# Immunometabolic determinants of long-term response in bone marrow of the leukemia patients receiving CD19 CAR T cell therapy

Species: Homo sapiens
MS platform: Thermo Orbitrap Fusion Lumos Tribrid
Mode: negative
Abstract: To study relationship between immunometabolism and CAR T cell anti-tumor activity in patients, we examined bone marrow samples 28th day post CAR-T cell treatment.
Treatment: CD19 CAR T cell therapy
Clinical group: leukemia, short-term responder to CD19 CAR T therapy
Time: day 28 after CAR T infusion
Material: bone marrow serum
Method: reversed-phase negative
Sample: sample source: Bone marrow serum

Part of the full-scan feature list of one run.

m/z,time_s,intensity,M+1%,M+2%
518.3935,665,8.2e5,-,-
339.2000,665,6.2e5,-,-
231.0874,666,4.7e5,-,-
491.3744,667,1.1e6,37,-
471.3482,667,8.0e5,-,-
178.2954,667,6.6e5,-,-
409.3328,667,6.0e5,-,-
495.0461,667,3.8e5,-,-
617.0259,668,4.5e5,-,-
550.9960,668,4.3e5,-,-
426.9838,668,3.5e5,-,-
509.3849,668,8.4e5,-,-
545.0436,669,4.4e5,-,-
294.9825,669,3.6e5,-,-
341.0226,669,3.3e5,-,-
625.0503,670,4.1e5,-,-
559.0027,670,3.8e5,-,-
548.9995,670,3.4e5,-,-
621.0383,670,3.7e5,-,-
605.0266,670,3.7e5,-,-
651.0280,670,3.5e5,-,-
593.0249,670,3.3e5,-,-
433.3327,671,1.0e6,-,-
589.4477,671,6.6e5,-,-
381.3374,671,5.4e5,-,-
493.3899,671,4.5e5,-,-
132.9907,671,3.3e5,-,-
587.0361,671,3.3e5,-,-
525.0373,671,5.1e5,-,-
306.9823,671,4.1e5,-,-
449.0433,671,4.0e5,-,-
128.9967,672,3.9e5,-,-
287.0323,672,3.3e5,-,-
142.9926,673,3.1e5,-,-
467.3144,673,1.3e6,-,-
497.0609,674,3.7e5,-,-
261.0157,674,2.9e5,-,-
307.0006,674,1.1e6,-,-
255.0062,674,6.2e5,-,-
557.0058,674,4.6e5,-,-
426.9835,674,3.7e5,-,-
591.0483,674,3.6e5,-,-
283.0196,674,2.9e5,-,-
334.9949,675,1.1e6,-,-
317.0041,675,1.1e6,-,-
403.0207,675,1.0e6,-,-
286.9934,675,9.7e5,-,-
565.4474,675,6.7e5,-,-
254.9866,675,6.3e5,-,-
389.0224,675,4.6e5,-,-
421.0297,675,4.4e5,-,-
236.9960,675,4.2e5,-,-
615.0085,675,4.2e5,-,-
470.9896,675,3.9e5,-,-
571.0024,675,3.4e5,-,-
397.2055,676,1.2e6,-,-
365.0232,676,7.9e5,-,-
214.9937,676,7.0e5,-,-
514.9961,676,4.8e5,-,-
515.3740,676,3.9e5,-,-
200.9979,676,4.8e5,-,-
553.0318,676,3.5e5,-,-
465.0368,676,3.3e5,-,-
349.0294,676,3.2e5,-,-
265.0103,677,4.9e5,-,-
435.3483,677,6.0e5,-,-
594.4823,679,5.9e5,-,-
188.9979,679,5.8e5,-,-
319.0192,679,5.4e5,-,-
210.9997,679,5.1e5,-,-
164.9968,679,5.1e5,-,-
330.9824,679,3.6e5,-,-
451.0393,679,1.2e6,-,-
281.0027,679,8.5e5,-,-
335.0137,679,7.8e5,-,-
202.9937,679,6.3e5,-,-
474.3673,679,6.3e5,-,-
212.9978,679,5.5e5,-,-
255.0260,679,5.1e5,-,-
224.9978,679,4.2e5,-,-
495.0459,679,4.1e5,-,-
609.0181,679,3.9e5,-,-
538.9964,679,3.4e5,-,-
263.0120,680,4.3e5,-,-
277.0100,680,3.8e5,-,-
223.0199,680,7.5e5,-,-
293.0035,680,5.3e5,-,-
116.9957,680,5.0e5,-,-
639.0291,680,4.2e5,-,-
583.0019,680,4.0e5,-,-
439.3433,681,1.0e6,-,-
381.0171,681,9.5e5,-,-
511.0401,681,8.6e5,-,-
377.0226,681,5.8e5,-,-
131.0350,681,5.7e5,-,-
561.4142,681,5.3e5,-,-
489.3576,682,1.0e6,-,-
565.0490,682,8.0e5,-,-
481.0302,682,7.4e5,-,-
427.0403,682,5.3e5,-,-
273.0979,682,5.2e5,-,-
661.0311,682,4.9e5,-,-
443.0337,682,4.9e5,-,-
575.0535,682,4.8e5,-,-
551.0156,682,4.8e5,-,-
537.0384,682,4.8e5,-,-
525.0559,682,4.4e5,-,-
641.0458,682,4.0e5,-,-
479.0338,682,1.2e6,-,-
533.0426,682,8.7e5,-,-
337.0294,682,8.0e5,-,-
248.9022,682,7.8e5,-,-
301.0103,682,7.5e5,-,-
313.0098,682,7.0e5,-,-
128.9285,682,5.9e5,-,-
187.0612,682,5.2e5,-,-
259.0822,682,4.7e5,-,-
365.0045,683,9.5e5,-,-
270.9813,683,4.3e5,-,-
575.0351,683,4.1e5,-,-
229.1082,683,3.6e5,-,-
319.0011,683,1.2e6,-,-
417.0174,683,1.1e6,-,-
443.0152,683,1.1e6,-,-
507.0280,683,8.0e5,-,-
393.0172,683,7.8e5,-,-
439.0209,683,6.8e5,-,-
278.9875,683,6.7e5,-,-
411.0271,683,5.5e5,-,-
395.0332,683,5.1e5,-,-
375.0263,683,4.7e5,-,-
285.0164,683,4.4e5,-,-
449.0435,683,4.2e5,-,-
501.0362,684,1.2e6,-,-
427.0209,684,8.5e5,-,-
543.0283,684,7.0e5,-,-
257.0044,684,6.1e5,-,-
515.0516,684,6.1e5,-,-
547.0585,684,5.8e5,-,-
563.0341,684,5.3e5,-,-
455.0344,684,4.7e5,-,-
503.0344,684,4.3e5,-,-
142.9926,684,3.7e5,-,-
385.0105,685,1.1e6,-,-
483.0454,685,8.9e5,-,-
509.0244,685,8.6e5,-,-
305.0230,685,8.3e5,-,-
439.3797,685,7.0e5,-,-
521.0251,685,6.7e5,-,-
541.0508,685,5.0e5,-,-
651.0269,685,3.8e5,-,-
477.0375,685,7.6e5,-,-
397.0299,685,7.6e5,-,-
113.9262,685,6.4e5,-,-
567.0086,685,4.6e5,-,-
619.0429,685,4.3e5,-,-
475.0215,686,1.1e6,-,-
459.0093,686,1.0e6,-,-
413.0244,686,9.2e5,-,-
523.0223,686,9.0e5,-,-
445.0312,686,8.8e5,-,-
527.0347,686,8.6e5,-,-
539.0347,686,7.2e5,-,-
559.0412,686,6.9e5,-,-
587.0362,686,6.0e5,-,-
509.0439,686,5.9e5,-,-
331.0205,686,5.4e5,-,-
287.1136,686,5.3e5,-,-
134.8652,686,5.3e5,-,-
591.0484,686,5.0e5,-,-
573.0379,686,4.7e5,-,-
231.0874,686,4.6e5,-,-
521.0437,686,4.2e5,-,-
421.0298,686,4.2e5,-,-
243.0874,686,4.1e5,-,-
475.0403,686,4.1e5,-,-
431.0152,686,1.3e6,-,-
133.9236,686,1.2e6,-,-
423.3484,686,8.8e5,-,-
118.9269,686,8.5e5,-,-
450.3675,686,6.5e5,-,-
555.0289,686,6.2e5,-,-
363.0267,686,6.0e5,-,-
523.0404,686,5.3e5,-,-
130.9290,686,5.3e5,-,-
102.9320,686,4.9e5,-,-
417.0366,686,4.9e5,-,-
231.9317,686,4.8e5,-,-
117.9191,686,4.4e5,-,-
423.0273,686,4.2e5,-,-
411.0085,687,1.1e6,-,-
473.0250,687,6.8e5,-,-
142.9290,687,5.2e5,-,-
553.0317,687,4.3e5,-,-
273.0165,688,1.1e6,-,-
449.0239,688,1.0e6,-,-
377.0043,688,1.0e6,-,-
314.9882,688,9.5e5,-,-
346.9946,688,9.3e5,-,-
395.0137,688,9.3e5,-,-
